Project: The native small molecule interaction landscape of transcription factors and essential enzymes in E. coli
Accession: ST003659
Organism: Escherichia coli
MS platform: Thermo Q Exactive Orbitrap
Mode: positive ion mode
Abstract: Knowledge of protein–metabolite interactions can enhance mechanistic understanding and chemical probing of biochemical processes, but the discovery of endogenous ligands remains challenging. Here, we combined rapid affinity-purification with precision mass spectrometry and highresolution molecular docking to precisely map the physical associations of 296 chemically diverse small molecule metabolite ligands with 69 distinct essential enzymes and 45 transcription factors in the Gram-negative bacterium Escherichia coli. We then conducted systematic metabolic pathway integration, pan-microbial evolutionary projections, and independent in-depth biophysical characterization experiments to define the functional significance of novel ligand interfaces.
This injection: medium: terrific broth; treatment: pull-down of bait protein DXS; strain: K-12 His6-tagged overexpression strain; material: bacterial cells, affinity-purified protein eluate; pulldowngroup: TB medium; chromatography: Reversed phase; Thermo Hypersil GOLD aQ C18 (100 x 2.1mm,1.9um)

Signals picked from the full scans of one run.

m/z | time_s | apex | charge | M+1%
365.133 | 443 | 1.1e5 | - | -
483.418 | 444 | 8.8e5 | 1 | 34
499.413 | 444 | 1.9e5 | - | -
688.497 | 444 | 1.8e5 | - | -
293.243 | 444 | 1.2e5 | - | -
181.131 | 444 | 1.1e5 | - | -
513.428 | 446 | 2.7e6 | 1 | 36
124.109 | 446 | 1.3e5 | - | -
209.201 | 449 | 1.5e6 | 1 | 18
118.090 | 449 | 3.8e5 | - | -
516.315 | 449 | 1.6e5 | - | -
118.094 | 449 | 1.5e5 | - | -
557.454 | 450 | 1.7e6 | - | -
477.379 | 450 | 1.1e6 | - | -
279.263 | 450 | 3.4e5 | - | -
583.410 | 451 | 1.0e6 | - | -
548.433 | 451 | 4.1e5 | - | -
466.295 | 451 | 2.3e5 | - | -
529.439 | 453 | 8.6e7 | 1 | 34
545.433 | 453 | 2.3e7 | 1 | 33
561.428 | 453 | 1.2e7 | 1 | 33
488.312 | 453 | 2.9e6 | 1 | 28
118.156 | 453 | 8.6e5 | - | -
504.307 | 453 | 7.8e5 | - | -
450.300 | 453 | 3.2e5 | - | -
541.438 | 453 | 3.0e5 | - | -
564.429 | 453 | 1.8e5 | - | -
909.601 | 453 | 1.7e5 | - | -
141.102 | 453 | 1.2e5 | - | -
164.143 | 453 | 1.2e5 | - | -
497.433 | 454 | 5.9e6 | 1 | 28
513.428 | 454 | 1.5e6 | 1 | 35
601.481 | 454 | 1.1e6 | - | -
371.326 | 454 | 5.1e5 | 1 | 16
488.441 | 454 | 4.2e5 | - | -
472.446 | 454 | 1.9e5 | - | -
235.145 | 454 | 1.9e5 | - | -
516.331 | 455 | 5.3e6 | 1 | 33
532.326 | 455 | 9.9e5 | - | -
554.307 | 455 | 6.6e5 | - | -
